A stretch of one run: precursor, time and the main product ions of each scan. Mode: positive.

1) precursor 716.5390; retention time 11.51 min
peak_list = [(89.0580,4665),(89.0641,3763),(117.0919,2334),(127.0476,2592),(133.0833,2718),(133.0896,10000),(133.0982,5297),(177.1138,9785),(221.1387,2722),(265.1614,2592),(285.2762,2767),(286.2901,3111),(329.3058,2527),(383.1927,2981),(451.2596,3370),(590.2818,2916),(614.9767,2657),(657.4031,4278),(657.4282,2454),(699.5150,4358),(699.5375,6854),(700.5366,2527)]

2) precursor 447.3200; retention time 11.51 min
peak_list = [(80.0539,5685),(93.0357,5490),(147.1169,4118),(149.0220,3920),(175.1445,3920),(183.1063,6470),(207.0716,7056),(215.1255,5295),(221.1397,4118),(223.0577,5685),(275.0002,6665),(287.1343,10000),(294.1873,5295),(295.2394,5685),(346.1499,4510),(360.1497,4118),(386.3542,4900),(387.2879,8430),(388.2895,4118),(407.2699,4510),(429.3468,5880),(429.3763,5295)]

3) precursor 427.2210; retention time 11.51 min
peak_list = [(121.1038,471),(167.1059,2854),(171.0021,487),(181.0412,807),(189.0202,2504),(200.0842,572),(315.1278,10000),(315.1743,437),(316.1167,1198),(316.1299,1941),(367.1408,656),(369.2965,555),(387.2716,420),(407.2788,1295)]

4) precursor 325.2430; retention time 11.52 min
peak_list = [(72.0461,994),(83.0875,760),(85.0968,614),(94.0739,965),(125.0937,936),(152.0630,731),(153.0921,1082),(158.1100,877),(165.0234,702),(183.0753,965),(193.1031,731),(215.8810,643),(238.1056,643),(243.8877,790),(254.1280,760),(264.1617,790),(284.2970,10000),(285.0963,948),(285.1089,3206),(285.1867,643),(285.2917,1783),(285.3059,1403)]

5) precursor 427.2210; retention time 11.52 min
peak_list = [(71.0907,521),(90.9830,750),(95.0872,646),(109.1063,1292),(147.1120,562),(161.0987,458),(162.1015,833),(167.1063,4021),(196.0654,687),(208.1130,458),(229.1655,500),(255.1718,479),(255.2298,896),(268.2148,542),(294.1717,604),(301.1422,938),(315.1209,10000),(315.1782,938),(316.1249,1604),(345.2359,521),(376.1714,583),(394.2626,1083)]

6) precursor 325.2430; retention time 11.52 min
peak_list = [(83.0864,1180),(98.9668,578),(123.1186,578),(124.0842,602),(135.0049,482),(137.0973,1252),(141.1199,867),(141.9980,698),(149.0340,554),(158.9911,482),(174.8684,867),(180.0072,602),(209.0869,819),(269.1559,891),(269.2544,530),(281.2238,674),(284.2758,1681),(284.2931,10000),(285.1016,3228),(285.2890,506),(285.3042,939),(325.2456,1211)]

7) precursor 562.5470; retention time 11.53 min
peak_list = [(153.0590,1164),(177.0947,1388),(211.0605,1343),(212.2698,1164),(246.1866,1702),(281.2948,10000),(282.2802,7387),(301.2233,1298),(313.6677,1209),(323.2929,1164),(349.2402,1567),(432.2089,1836),(445.3940,2553),(447.3068,1120),(461.2570,1254),(502.4128,1880),(522.3041,1120),(527.3663,2328),(545.3496,1478),(545.4158,1746),(546.3257,1120),(558.3904,1164)]

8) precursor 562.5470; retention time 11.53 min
peak_list = [(134.0956,1103),(229.1949,973),(231.0649,1460),(281.1551,2757),(281.2955,10000),(281.3090,5403),(282.2805,908),(282.2996,2920),(283.2834,844),(293.1629,973),(354.2268,1946),(359.2830,1394),(391.3095,1168),(420.7497,973),(475.3352,908),(489.4000,844),(504.4316,1038),(517.3239,1493),(522.2894,1070),(526.3589,2757),(538.6739,1006),(542.8091,2173)]

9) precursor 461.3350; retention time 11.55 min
peak_list = [(149.0904,1655),(207.1446,2275),(243.0426,2414),(249.1758,2828),(249.1893,4551),(262.1783,1862),(277.1468,3932),(305.2416,2139),(373.2503,1724),(373.3446,2627),(374.3531,1793),(379.2635,2275),(380.0423,2482),(383.2941,2068),(386.3151,2621),(401.3084,3104),(403.3106,2346),(415.2783,2207),(421.2419,2453),(421.2553,2758),(443.3471,8586),(443.3660,10000)]

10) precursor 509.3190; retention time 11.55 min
peak_list = [(101.0600,1912),(121.0985,2280),(128.0699,1765),(133.0854,10000),(197.0741,3751),(201.1269,2280),(211.0956,2059),(211.1642,2647),(243.2399,1765),(250.1826,3676),(263.1522,1838),(333.1667,2059),(341.2216,2721),(360.1891,1912),(372.1774,2500),(381.2816,2059),(384.1383,2206),(387.1278,1838),(391.2797,2941),(408.3265,1912),(452.2271,1765),(473.3448,1985)]

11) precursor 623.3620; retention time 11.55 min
peak_list = [(112.1174,5077),(165.1297,2479),(205.0804,2716),(252.1697,4133),(266.2100,2833),(297.2780,2833),(315.1667,3071),(401.1118,7675),(435.2543,3778),(450.2865,2951),(469.3390,5550),(477.3236,5432),(491.3307,10000),(491.3501,2833),(509.2897,2833),(514.8513,3778),(520.0154,3305),(523.3525,3071),(527.3382,2833),(539.2850,3541),(553.4269,3896),(587.4229,2716)]

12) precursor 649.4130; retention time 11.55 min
peak_list = [(117.0882,4108),(181.0885,4108),(216.9301,4288),(235.1372,4288),(239.2393,9285),(253.1461,3931),(255.1268,8035),(279.1638,10000),(279.2759,5000),(314.1797,7146),(320.9270,4642),(335.1477,7500),(404.0449,5538),(415.2833,8215),(445.3445,5892),(455.3675,4642),(489.3597,5892),(544.9696,4288),(548.2061,4108),(582.3853,5538),(589.3939,8576),(632.2933,3931)]

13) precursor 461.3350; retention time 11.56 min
peak_list = [(97.1055,1141),(111.0841,1609),(149.0989,1375),(193.1013,2195),(229.1603,849),(291.1913,790),(333.2934,1025),(357.2659,936),(367.2514,965),(373.3486,10000),(374.3460,1229),(374.3649,1346),(375.2538,965),(399.3468,1054),(399.3664,1469),(403.3179,2463),(420.3930,878),(421.2162,995),(443.3462,7822),(444.3575,1317),(445.3488,819),(446.4830,965)]

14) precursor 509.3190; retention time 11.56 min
peak_list = [(110.0227,1890),(179.0667,843),(211.0956,911),(221.1557,911),(248.1410,1012),(255.2436,978),(265.2286,843),(291.1881,978),(309.1771,911),(313.2818,1788),(314.2803,1214),(344.2286,877),(364.9940,1181),(377.2404,1079),(382.2885,1282),(407.2437,809),(445.3856,911),(452.2325,911),(463.2354,1046),(481.3565,1113),(492.4621,1113),(509.3190,10000)]

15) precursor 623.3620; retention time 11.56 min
peak_list = [(68.0875,1964),(102.0619,1386),(127.0561,1733),(149.1306,1501),(223.1722,1791),(252.2102,2311),(261.1451,1791),(300.1165,1444),(341.1674,1905),(382.2116,1733),(391.2794,3291),(418.2005,1501),(469.5450,2368),(477.3105,2483),(477.3342,3639),(482.2588,2946),(491.3368,10000),(523.9956,1444),(541.0518,5138),(564.3373,1733),(582.4659,1501),(583.3083,1560)]

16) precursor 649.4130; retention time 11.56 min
peak_list = [(184.1076,2643),(185.1389,2413),(186.1258,4367),(195.0003,2413),(217.0723,4367),(233.1570,4253),(263.2340,2758),(301.0963,2872),(327.2248,5057),(350.0588,2872),(424.2573,2643),(427.2117,10000),(477.7449,2758),(505.6502,2413),(508.2732,3562),(528.0875,5057),(567.3216,3219),(589.3971,2529),(591.4702,2872),(615.4086,4253),(631.4011,2413),(632.5136,2643)]

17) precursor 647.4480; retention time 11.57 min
peak_list = [(129.0214,1494),(143.0715,1232),(173.0801,1022),(232.0736,1468),(248.1250,708),(268.1880,734),(291.2325,734),(307.2372,891),(326.9423,813),(377.2253,839),(461.5259,1337),(484.5257,734),(494.3069,1153),(521.2602,970),(530.7949,891),(540.3179,1730),(548.4899,734),(561.2253,813),(587.4381,1153),(588.3987,865),(639.9007,813),(647.4429,10000)]

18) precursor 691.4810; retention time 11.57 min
peak_list = [(110.0750,968),(261.2655,1578),(281.1397,1614),(305.2126,1291),(352.1544,1721),(377.2003,1936),(381.2372,1435),(431.1860,1148),(471.3729,1291),(474.2939,2224),(488.3073,1651),(489.2867,968),(532.5049,1076),(549.6609,1829),(551.4970,1904),(597.9738,2116),(600.9387,1183),(646.4254,1399),(663.4503,1040),(674.3859,4088),(686.7137,2331),(691.4804,10000)]

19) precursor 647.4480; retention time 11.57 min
peak_list = [(145.0278,5000),(149.0285,6782),(181.0837,4105),(236.1158,6965),(239.2360,3927),(243.8365,10000),(244.0877,5356),(307.1136,5000),(319.2342,5536),(347.2538,5000),(369.3040,3927),(373.2497,8749),(445.2771,6426),(472.3586,9461),(524.4822,3927),(547.3077,6782),(548.3129,6965),(567.3527,5714),(586.4043,5000),(602.2305,3927),(630.4254,4464),(639.4489,5892)]

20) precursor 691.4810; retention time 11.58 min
peak_list = [(123.0474,2717),(222.1223,3332),(227.0963,7406),(249.1486,2717),(253.1537,3210),(279.1584,4692),(294.2416,5185),(301.2262,2965),(331.1260,3087),(333.2798,3458),(419.8103,3087),(463.3462,4074),(466.9195,3332),(477.3490,5185),(507.3059,4692),(520.2967,3087),(550.4874,5929),(551.5242,10000),(560.4077,4815),(617.2115,4815),(651.3965,2965),(673.4180,3458)]

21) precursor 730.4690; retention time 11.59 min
peak_list = [(105.0443,4682),(133.0958,7237),(157.1178,5744),(173.1537,5961),(222.8961,7448),(243.1185,5961),(257.1827,5109),(267.1712,4468),(287.2548,4468),(365.2041,5532),(374.3136,7237),(383.2080,5532),(384.7074,7237),(415.2554,8513),(434.3231,4682),(531.3392,5109),(583.3192,4682),(591.3306,5109),(621.9126,10000),(631.4017,5320),(680.9788,4682),(713.5417,5109)]

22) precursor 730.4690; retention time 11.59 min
peak_list = [(133.0889,10000),(133.1021,4812),(162.0552,5183),(295.0729,4629),(301.2028,4812),(359.2154,6664),(369.1982,6480),(391.0501,6480),(419.2159,5000),(420.3842,7223),(427.2082,8148),(476.4165,6480),(478.9814,5738),(536.4011,5555),(573.4360,8703),(579.3809,5371),(589.5214,6480),(640.4633,6852),(694.4048,6852),(712.5098,5738),(712.5924,4812),(713.5266,6852)]

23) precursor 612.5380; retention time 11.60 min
peak_list = [(255.2338,10000),(256.2371,1117),(283.2639,8999),(284.2679,1277)]

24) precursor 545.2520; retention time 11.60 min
peak_list = [(315.1355,4061),(425.3244,8871),(459.2559,4736),(459.3175,4061),(485.3747,4736),(505.2766,10000),(505.3420,3683),(511.3404,4135)]

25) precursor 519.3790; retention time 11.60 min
peak_list = [(173.0272,3307),(183.0668,3384),(266.1865,3384),(373.3215,3464),(373.3414,4015),(389.3536,2991),(397.1310,2914),(431.3931,3937),(432.3911,5299),(436.9840,3464),(445.3597,5196),(447.2191,4015),(452.3335,4566),(457.3844,3229),(457.4221,4488),(459.3401,3229),(461.3646,4958),(461.3849,3542),(479.2704,5246),(479.3009,5672),(479.3174,4676),(501.3943,10000)]

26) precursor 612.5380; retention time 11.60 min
peak_list = [(255.2320,9039),(256.2339,731),(283.2639,10000),(284.2631,641),(311.2979,426)]

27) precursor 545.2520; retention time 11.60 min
peak_list = [(306.1874,4494),(425.3206,9589),(425.3389,9912),(504.2903,4737),(505.3265,10000)]

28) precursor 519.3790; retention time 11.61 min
peak_list = [(109.1005,2331),(123.0804,3234),(133.1082,2105),(163.1144,2180),(222.1093,3158),(331.1943,2932),(373.3698,3835),(397.1353,3608),(423.2866,2856),(431.3856,6165),(438.1646,4360),(438.4804,2255),(439.1880,3083),(457.3890,3306),(459.3321,3158),(459.3642,2180),(461.3690,4662),(475.4673,2480),(478.3645,4885),(479.2408,2556),(479.3106,2781),(501.3931,10000)]

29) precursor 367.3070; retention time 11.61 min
peak_list = [(81.0682,3651),(83.0859,3178),(95.0825,3211),(95.0900,4327),(105.0687,4680),(105.0773,1943),(107.0856,2350),(109.1000,4022),(119.0869,6960),(123.1187,3178),(129.0658,1960),(129.0750,2871),(131.0852,2479),(135.1210,2671),(145.1030,3109),(159.1171,10000),(161.1339,2196),(173.1348,3854),(175.1590,1782),(178.1008,3178),(199.1494,6355),(213.1713,5156)]

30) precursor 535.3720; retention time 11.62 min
peak_list = [(179.1424,2806),(211.0625,2662),(221.1969,2734),(301.1801,2950),(319.2380,2878),(363.3628,2518),(373.3517,3597),(382.8889,2878),(413.8216,5827),(427.2126,4676),(435.3363,3741),(453.0689,6835),(457.3606,10000),(475.3842,5540),(476.3783,4245),(492.1809,4317),(494.2957,5396),(495.2529,4388),(495.3545,2662),(517.3211,4317),(518.2450,3813),(518.3751,2590)]

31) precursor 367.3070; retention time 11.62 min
peak_list = [(79.0559,1858),(81.0708,2438),(83.0915,1742),(95.0876,2118),(105.0701,6616),(107.0853,4500),(109.0969,2322),(117.0682,2380),(133.0984,2273),(135.1195,4644),(149.1298,2119),(156.1212,2583),(157.1069,1794),(159.1165,10000),(173.1324,5312),(199.1572,2537),(213.1858,2524),(233.2279,2554),(241.1958,1945),(255.2092,2407),(265.1035,1742),(271.2463,2031)]

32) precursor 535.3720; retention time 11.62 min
peak_list = [(269.0371,5056),(271.1039,9102),(311.2136,5393),(335.2358,5281),(359.2137,4832),(363.8018,5393),(413.8222,8203),(427.3175,4607),(448.3206,4944),(453.0635,4495),(457.3659,10000),(461.3651,7917),(462.3632,4832),(463.3802,6407),(467.2278,5618),(468.9902,7866),(475.3773,5505),(476.3740,4495),(478.3886,10000),(483.7793,6856),(517.3853,6631),(517.4302,6519)]

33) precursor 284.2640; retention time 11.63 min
peak_list = [(74.0580,4945),(79.0561,3077),(81.0678,4945),(85.0755,2638),(95.0860,4066),(96.0855,2638),(97.0616,3625),(98.0304,2417),(102.0946,2638),(113.0986,2638),(122.0998,3736),(135.1166,2638),(156.1743,2638),(157.1078,5055),(158.1520,10000),(163.1198,4397),(164.1203,2638),(169.0711,4397),(172.1753,4066),(200.1391,5055),(228.2300,2528),(267.1280,3625)]

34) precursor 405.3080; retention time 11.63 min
peak_list = [(81.0647,2926),(95.0895,6086),(106.9998,9439),(109.0962,3115),(110.1112,4816),(121.0969,3871),(133.1116,8873),(139.0372,2832),(153.0555,4909),(168.0851,2926),(233.1171,4154),(259.1356,4437),(261.1539,4343),(265.1508,4154),(282.2159,2832),(298.2027,3494),(302.1705,3871),(334.1157,3777),(337.1145,3871),(364.2494,3588),(365.2197,3588),(405.3038,10000)]

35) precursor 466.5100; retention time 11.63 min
peak_list = [(123.1246,425),(133.0845,458),(137.1338,768),(149.0283,768),(177.1038,556),(214.2440,487),(282.0767,458),(304.1544,621),(311.2777,490),(324.3655,441),(363.1548,605),(367.2522,735),(384.1296,540),(402.7948,572),(407.1879,474),(412.7869,458),(425.2984,980),(425.3292,556),(427.1136,637),(427.2096,5170),(427.3160,10000),(449.4142,637)]

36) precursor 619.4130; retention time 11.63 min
peak_list = [(182.1170,3133),(247.2088,6024),(250.1398,3978),(257.2453,5784),(267.2757,5784),(301.2198,4098),(305.2503,3496),(353.8873,4216),(361.1993,3496),(374.7330,4820),(442.2539,6869),(445.3705,5424),(451.1364,3616),(470.3671,6869),(488.2801,6388),(537.4547,10000),(538.4392,3978),(561.4366,5184),(562.4292,3737),(563.3337,3857),(579.3406,6147),(601.3552,3373)]

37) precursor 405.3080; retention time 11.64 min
peak_list = [(95.0832,10000),(96.0866,5199),(129.0826,5000),(135.1303,5800),(139.0715,5601),(153.1279,7198),(183.1191,5000),(189.1670,6800),(196.9905,9003),(208.9242,5000),(249.1309,5401),(269.0521,6800),(308.3033,5401),(309.2235,8200),(329.1794,5800),(348.0922,5401),(349.1376,5401),(351.3063,5000),(364.2784,6600),(378.2084,6999),(387.2463,5601),(391.2289,6800)]

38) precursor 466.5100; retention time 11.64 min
peak_list = [(97.0323,1802),(106.9518,609),(119.0850,1624),(128.0727,914),(140.0717,736),(228.0932,1472),(255.1552,584),(255.1756,635),(270.3127,787),(287.1226,609),(299.2076,1244),(304.1993,635),(345.2339,584),(353.9365,660),(385.1747,1371),(399.0634,609),(423.3327,609),(425.3022,1396),(427.1976,1513),(427.2112,1381),(427.2306,1167),(427.3125,10000)]

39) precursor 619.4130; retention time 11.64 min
peak_list = [(117.0861,720),(215.1431,720),(277.1366,831),(277.1470,803),(285.1254,665),(351.9138,1024),(404.3030,665),(427.3037,1024),(439.2037,692),(447.3413,1108),(456.9966,692),(470.3676,2879),(479.3524,803),(479.3687,720),(499.3716,665),(531.1168,720),(560.3760,997),(573.3211,803),(582.2880,720),(602.4895,913),(606.9730,720),(619.4053,10000)]

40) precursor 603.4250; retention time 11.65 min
peak_list = [(123.0854,8630),(125.0947,5099),(174.0162,5099),(203.1036,5490),(221.1182,5688),(251.2131,7651),(262.1499,4705),(277.1514,5099),(303.9783,5884),(329.1700,4904),(359.2160,4705),(385.3097,5099),(397.2107,4904),(405.2438,7452),(428.2139,4510),(435.3607,6473),(441.3412,6079),(521.0560,4904),(527.3684,6668),(562.3428,4705),(570.3535,10000),(593.9165,4904)]

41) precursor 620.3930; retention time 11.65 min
peak_list = [(143.1097,6984),(184.8878,2069),(203.0636,2413),(208.0759,2327),(297.1548,3363),(349.2387,2500),(358.2629,2845),(379.7358,3794),(415.4193,3190),(420.3156,2069),(477.3602,2069),(478.3418,1982),(490.9318,2069),(493.3329,3706),(495.3558,2242),(561.3108,2155),(561.4605,4052),(568.4806,6984),(577.3473,2671),(579.3475,10000),(585.3682,5690),(586.2952,3448)]

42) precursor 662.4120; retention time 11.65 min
peak_list = [(186.1371,6561),(249.1763,4532),(267.9881,4532),(299.0957,4220),(317.1457,3907),(401.1917,4844),(419.3584,4844),(425.2253,8127),(434.2040,3907),(434.9934,4532),(459.3633,5468),(477.8293,3907),(504.3026,5000),(516.2098,4220),(587.4620,4064),(589.3894,5936),(590.3644,4376),(601.4029,4376),(603.3832,10000),(621.8622,5468),(626.2379,5780),(639.8978,4220)]

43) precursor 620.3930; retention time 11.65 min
peak_list = [(99.0803,2917),(140.0772,3125),(212.1653,3022),(227.9982,2710),(259.1169,10000),(260.1062,2710),(262.1891,2605),(283.2718,3335),(305.0313,4165),(387.2743,2605),(408.1795,3022),(448.3503,3230),(453.2739,2500),(507.3866,3438),(520.4221,3022),(549.2535,2500),(556.0266,3022),(557.3853,4270),(559.4590,3855),(575.2383,2812),(575.3282,2812),(575.3854,3647)]

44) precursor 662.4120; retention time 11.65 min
peak_list = [(120.0597,3380),(123.0810,4929),(139.0366,3380),(175.1309,6622),(187.1540,4367),(195.0572,6337),(261.2229,3944),(282.1851,3380),(290.1859,4648),(293.1796,6198),(339.2984,3380),(359.0593,6056),(403.2816,6056),(447.3243,3944),(463.3234,3663),(490.2906,5213),(516.3784,3521),(547.3743,10000),(579.9618,3663),(616.4331,4367),(630.3364,3944),(645.3984,3802)]

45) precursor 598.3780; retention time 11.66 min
peak_list = [(116.0756,4677),(133.0842,5714),(175.1371,5326),(213.0533,3638),(257.2508,4028),(259.2090,5977),(277.9745,6107),(278.1796,10000),(288.2526,3118),(303.0831,4416),(387.2573,5584),(395.0780,3508),(403.2320,3118),(413.2269,3118),(415.1408,3767),(473.3076,3508),(496.3058,3638),(507.3073,4416),(542.4752,4677),(557.2253,4286),(562.3218,4028),(584.2976,3247)]

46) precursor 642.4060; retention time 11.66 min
peak_list = [(89.0671,8193),(185.0907,7288),(192.0886,4097),(210.1606,4263),(215.1406,9014),(233.1852,5409),(315.0876,4916),(333.1556,10000),(360.2793,5244),(370.1341,3770),(391.2121,3770),(398.0431,6390),(429.2469,5409),(526.4160,8686),(527.0517,6554),(552.9711,3934),(562.3708,8193),(583.3494,5409),(584.2878,4263),(597.4603,4097),(597.8452,4752),(626.3752,5080)]

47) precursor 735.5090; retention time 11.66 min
peak_list = [(233.0356,234),(252.1284,249),(283.1576,211),(312.2196,196),(313.2202,166),(405.1691,219),(449.6734,204),(472.3851,249),(494.5550,159),(496.2036,174),(513.2816,211),(532.3245,204),(546.3998,189),(567.2923,249),(568.8970,378),(579.3684,430),(588.3207,166),(607.3284,174),(616.2997,181),(678.3809,181),(689.2808,196),(735.5198,10000)]

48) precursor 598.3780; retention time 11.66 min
peak_list = [(155.1846,4915),(173.1517,4562),(185.0915,8599),(187.1210,7369),(189.1040,10000),(189.1211,7723),(195.1201,5265),(200.2075,7022),(202.0732,6142),(233.1027,6142),(301.2826,9476),(334.1702,4915),(345.1741,6846),(352.2451,4562),(414.9809,5442),(428.0020,9300),(443.3217,5265),(447.2442,5265),(453.3224,5792),(487.2610,5792),(563.3908,4738),(588.0393,5088)]

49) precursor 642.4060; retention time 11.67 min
peak_list = [(117.1003,590),(133.0918,968),(177.1157,512),(243.2312,289),(258.2617,623),(261.3098,579),(263.0923,256),(273.0694,445),(283.2709,579),(387.2450,267),(413.2361,367),(451.3612,445),(455.0373,289),(457.3549,289),(517.2668,289),(525.3518,289),(551.0894,512),(561.3501,267),(582.3104,278),(583.3512,267),(602.1360,367),(642.4154,10000)]

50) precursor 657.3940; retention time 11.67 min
peak_list = [(89.0543,3383),(137.1095,3676),(207.0692,3235),(237.1675,3528),(238.1511,3087),(256.2705,3528),(266.1516,2939),(289.0458,3087),(301.1626,6029),(337.2192,3087),(459.2822,3971),(459.2944,4690),(471.2615,2939),(531.2728,7351),(554.8466,3383),(577.0241,3528),(586.3423,3087),(597.2422,3383),(597.3707,3971),(639.4926,4705),(644.5605,10000),(649.2660,3087)]

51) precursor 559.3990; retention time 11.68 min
peak_list = [(119.0927,1086),(222.1184,6427),(222.1304,3658),(249.1837,1086),(264.1753,1420),(392.2235,1169),(399.1049,1086),(417.2801,1378),(427.2320,2589),(431.1996,1128),(448.3218,1629),(458.4084,1086),(458.8496,1211),(476.9682,1795),(500.4290,1169),(501.3857,2716),(502.3972,1545),(514.2936,1838),(518.3493,1169),(519.3361,1169),(537.6707,2923),(559.3936,10000)]

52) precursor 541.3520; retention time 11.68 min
peak_list = [(123.0896,747),(161.1338,1045),(203.9160,1553),(217.0504,657),(220.8988,657),(225.0806,866),(263.2094,866),(265.1656,717),(280.1697,1075),(283.2631,836),(287.2236,1284),(290.2124,687),(322.0021,657),(360.2137,777),(368.2314,687),(370.2746,717),(373.2316,896),(385.2293,1015),(415.3158,1583),(433.1661,687),(495.3027,657),(541.3560,10000)]

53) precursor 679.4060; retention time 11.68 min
peak_list = [(87.0445,3727),(155.0999,4235),(195.1068,4407),(215.1375,3727),(357.2169,5085),(373.1664,4235),(393.7899,4577),(403.1597,4746),(405.3424,4066),(429.2511,4746),(475.9260,4915),(497.3685,4066),(515.3264,4066),(518.2336,8301),(538.5079,4235),(569.8867,5762),(611.7658,6778),(612.4326,7793),(639.3245,10000),(645.1946,6270),(645.4569,4235),(662.5195,4915)]

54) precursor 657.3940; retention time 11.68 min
peak_list = [(133.0817,7502),(174.1013,6253),(177.1085,5211),(177.1183,4793),(223.0569,5000),(277.1465,5835),(280.0984,5211),(300.2674,4793),(324.2123,6460),(331.2991,6877),(333.1633,5000),(398.2559,6253),(428.3268,5000),(432.1689,9172),(502.2736,6670),(535.8497,10000),(563.1428,5628),(575.5259,6460),(582.4662,5000),(599.4470,5000),(617.1169,5000),(631.2966,5000)]

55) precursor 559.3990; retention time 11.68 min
peak_list = [(123.1195,3200),(151.1490,3734),(177.0316,2935),(177.1154,6400),(207.1473,3600),(222.1224,10000),(229.0926,4933),(249.1802,5067),(263.1804,3999),(405.3470,3334),(409.2734,3200),(432.9923,3334),(445.2761,6132),(476.9691,3066),(493.3520,3999),(500.4281,3334),(513.3888,3200),(518.3135,3334),(519.2937,5869),(520.4565,3200),(523.3462,3868),(542.4609,3200)]

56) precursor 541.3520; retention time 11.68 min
peak_list = [(69.0311,4447),(109.1041,10000),(116.0800,5335),(120.0909,5556),(123.0492,4447),(133.0913,5778),(149.1404,9113),(165.0048,5335),(178.1633,5335),(185.9859,7113),(215.0330,8000),(236.0302,6447),(283.0375,4669),(340.7859,5335),(340.8881,5335),(385.1866,4669),(389.1933,5335),(439.0482,5113),(441.2923,5335),(445.3654,4891),(470.2436,5335),(500.2835,4891)]

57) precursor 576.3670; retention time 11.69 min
peak_list = [(139.1029,3038),(149.0327,3038),(237.1206,3165),(253.1021,4052),(293.1921,7848),(295.3229,4558),(305.2865,3165),(347.2368,4179),(351.1995,3038),(403.3136,5317),(460.3507,4052),(474.4443,3165),(477.3094,5697),(478.2585,4810),(488.4322,5190),(491.8164,3672),(493.4201,3165),(515.4276,4686),(535.0548,3293),(535.2465,4558),(536.3231,8483),(558.0454,10000)]

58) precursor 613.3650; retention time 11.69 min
peak_list = [(87.0450,3928),(89.0552,5000),(105.0734,5000),(123.1081,6069),(175.1334,3928),(191.1320,8032),(212.1066,5000),(217.0737,3928),(221.1192,4106),(253.9214,5894),(311.0559,5000),(341.1517,9639),(367.1660,3928),(383.2737,4106),(415.2563,4642),(417.3699,4820),(441.3208,4284),(476.3038,9464),(498.2007,4464),(522.9658,10000),(563.0220,4820),(585.3746,4464)]

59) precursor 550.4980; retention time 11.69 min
peak_list = [(117.0905,5000),(123.1112,6740),(128.0765,8265),(149.1391,8913),(179.0695,5654),(217.0727,7394),(237.1501,5000),(239.1354,6740),(271.9910,5219),(277.2178,7611),(291.2062,10000),(385.1708,5000),(401.2596,7611),(403.1100,5438),(415.2276,5438),(423.1531,5438),(468.4451,5000),(491.1898,6308),(505.2270,8043),(509.3063,8265),(509.3806,5654),(540.0978,5000)]

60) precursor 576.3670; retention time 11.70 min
peak_list = [(109.0318,8962),(159.1144,4157),(167.1316,3635),(215.0947,10000),(215.1453,2727),(243.2047,3116),(257.2085,2727),(285.1322,3116),(353.2381,6362),(357.2678,2857),(363.2892,7529),(397.2230,2857),(454.1823,2727),(459.3370,2857),(469.3454,3505),(474.3680,3635),(487.6914,3898),(495.3581,3635),(503.9019,3505),(531.3182,2986),(531.3473,4287),(558.3247,2857)]

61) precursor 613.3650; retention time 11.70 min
peak_list = [(133.0906,10000),(167.1068,2500),(206.9852,2232),(239.1594,2410),(308.2982,2232),(341.2380,3481),(346.2812,3213),(398.4306,3213),(401.1965,2589),(439.2741,3035),(456.3915,2945),(481.8863,2767),(493.4889,3481),(500.2050,4018),(518.7770,2767),(537.3445,2321),(569.2623,2321),(572.3883,2415),(577.3824,2143),(585.2933,2232),(596.3621,2500),(597.3979,3659)]

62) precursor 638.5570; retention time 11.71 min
peak_list = [(163.1578,1068),(253.1716,705),(253.2196,910),(255.2294,10000),(255.2497,1365),(256.2370,1046),(281.2473,4136),(282.2521,1035),(283.1017,818),(283.2522,1645),(283.2685,3166),(284.2708,2273),(309.2741,4120),(309.2913,7636),(331.8927,1000),(361.1480,1273),(447.3089,1114),(578.3251,750),(581.4938,978),(595.3778,727),(630.4479,910),(638.5521,5143)]

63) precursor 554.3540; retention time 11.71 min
peak_list = [(89.0625,3375),(161.1194,1720),(173.0973,2166),(199.1491,2676),(199.2127,10000),(201.1613,1656),(257.2560,2612),(323.2606,5414),(327.2033,1847),(370.9817,2802),(374.3397,1593),(387.2642,2102),(462.3962,1720),(471.2422,2547),(472.4640,2166),(473.7930,1720),(495.3272,2293),(513.3381,2866),(513.3952,1529),(514.3030,1529),(524.8000,1529),(536.3060,1593)]

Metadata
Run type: blank
Data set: CoverCrop RootExudates LCMS/MS DDA
Repository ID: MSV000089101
